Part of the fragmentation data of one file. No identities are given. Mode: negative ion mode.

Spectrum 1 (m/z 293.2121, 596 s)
> 50 %: [293.212]

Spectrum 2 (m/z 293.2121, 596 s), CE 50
> 50 %: [293.212]

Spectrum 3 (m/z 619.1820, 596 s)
> 50 %: [619.182]

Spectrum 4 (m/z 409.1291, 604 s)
> 50 %: [409.129]

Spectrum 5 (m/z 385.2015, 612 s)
> 50 %: [385.202]

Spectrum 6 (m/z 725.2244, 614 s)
> 50 %: [725.224]

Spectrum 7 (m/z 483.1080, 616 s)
> 50 %: [313.239]
15–50 %: [314.242]
≤ 15 %: [315.242 315.249]

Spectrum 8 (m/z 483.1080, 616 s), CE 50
> 50 %: [483.108]

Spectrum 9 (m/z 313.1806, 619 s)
> 50 %: [313.181]

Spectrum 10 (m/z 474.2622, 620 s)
> 50 %: [307.191 450.262]
15–50 %: [308.194 451.266]
≤ 15 %: [306.188 452.264]

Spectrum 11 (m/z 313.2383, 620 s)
> 50 %: [311.223]

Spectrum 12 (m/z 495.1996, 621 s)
> 50 %: [495.201]

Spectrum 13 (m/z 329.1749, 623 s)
> 50 %: [315.197]
15–50 %: [316.200]
≤ 15 %: [317.207]

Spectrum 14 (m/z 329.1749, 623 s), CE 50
> 50 %: [329.175]
15–50 %: [161.061 255.175]

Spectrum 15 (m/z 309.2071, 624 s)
> 50 %: [309.207]

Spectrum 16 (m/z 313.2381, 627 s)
> 50 %: [313.239]

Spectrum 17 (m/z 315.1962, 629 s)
> 50 %: [311.222 315.196]
15–50 %: [248.961 307.191 309.207 312.226]
≤ 15 %: [112.986 151.995 152.000 180.972 209.117 235.064 239.201 267.197 279.197 281.213 285.206 287.970 287.978 289.182 291.197 293.212 305.175 308.196 310.210 311.171 313.178 313.238]

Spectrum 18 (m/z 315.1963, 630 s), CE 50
> 50 %: [315.197]
≤ 15 %: [213.091 285.186]

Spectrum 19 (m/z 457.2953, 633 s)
> 50 %: [457.296]

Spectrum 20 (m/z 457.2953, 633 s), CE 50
> 50 %: [457.296]

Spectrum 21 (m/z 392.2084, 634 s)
> 50 %: [392.207]

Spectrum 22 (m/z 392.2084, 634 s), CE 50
> 50 %: [392.207]
15–50 %: [247.170 261.185]
≤ 15 %: [104.037 262.189]

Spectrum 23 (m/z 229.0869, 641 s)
> 50 %: [229.087]

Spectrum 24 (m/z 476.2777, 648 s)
> 50 %: [476.277]

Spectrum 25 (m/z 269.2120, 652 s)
> 50 %: [269.212]

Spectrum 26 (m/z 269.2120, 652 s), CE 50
> 50 %: [269.213]

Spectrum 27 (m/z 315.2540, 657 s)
> 50 %: [315.254]

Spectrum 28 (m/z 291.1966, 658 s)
> 50 %: [291.197]

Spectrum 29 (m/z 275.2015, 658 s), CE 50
> 50 %: [275.203]
≤ 15 %: [257.188]

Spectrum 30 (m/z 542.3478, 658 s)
> 50 %: [542.349]

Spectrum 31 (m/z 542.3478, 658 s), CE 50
> 50 %: [114.020]
≤ 15 %: [542.348]

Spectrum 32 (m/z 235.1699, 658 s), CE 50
> 50 %: [235.171]

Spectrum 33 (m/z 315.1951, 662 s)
> 50 %: [315.197]

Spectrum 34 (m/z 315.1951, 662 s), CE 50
> 50 %: [315.195]
15–50 %: [253.195 271.207]

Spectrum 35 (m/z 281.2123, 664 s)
> 50 %: [281.213]
15–50 %: [277.217]

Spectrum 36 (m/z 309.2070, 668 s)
> 50 %: [309.207]

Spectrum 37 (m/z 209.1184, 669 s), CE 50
> 50 %: [125.097 209.120]
15–50 %: [163.112]

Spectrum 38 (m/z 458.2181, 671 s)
> 50 %: [458.217]

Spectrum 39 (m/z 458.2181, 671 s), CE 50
> 50 %: [458.218]
15–50 %: [265.060]
≤ 15 %: [137.010 237.064 427.201 428.211]

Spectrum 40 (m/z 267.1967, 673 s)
> 50 %: [267.197]

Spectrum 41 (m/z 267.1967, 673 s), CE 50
> 50 %: [267.196]
≤ 15 %: [223.206]

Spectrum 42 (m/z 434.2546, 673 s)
> 50 %: [434.253]
≤ 15 %: [433.248]

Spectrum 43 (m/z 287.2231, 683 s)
> 50 %: [287.222]
≤ 15 %: [283.228]

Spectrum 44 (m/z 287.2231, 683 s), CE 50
> 50 %: [287.223]
≤ 15 %: [241.218]

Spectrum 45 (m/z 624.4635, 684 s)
> 50 %: [624.463]

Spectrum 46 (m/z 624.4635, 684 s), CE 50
> 50 %: [255.233 334.219 578.460]
15–50 %: [44.998 579.461 624.462]
≤ 15 %: [256.237 278.191 335.219]

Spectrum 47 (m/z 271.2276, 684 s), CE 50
> 50 %: [271.228]

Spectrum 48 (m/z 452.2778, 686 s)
> 50 %: [452.277]

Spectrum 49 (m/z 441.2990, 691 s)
> 50 %: [441.300]

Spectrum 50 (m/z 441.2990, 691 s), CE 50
> 50 %: [441.301]

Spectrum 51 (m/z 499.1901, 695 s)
> 50 %: [295.228]
15–50 %: [296.231]
≤ 15 %: [221.155 277.217 297.235 317.210 363.215 364.218 431.202]
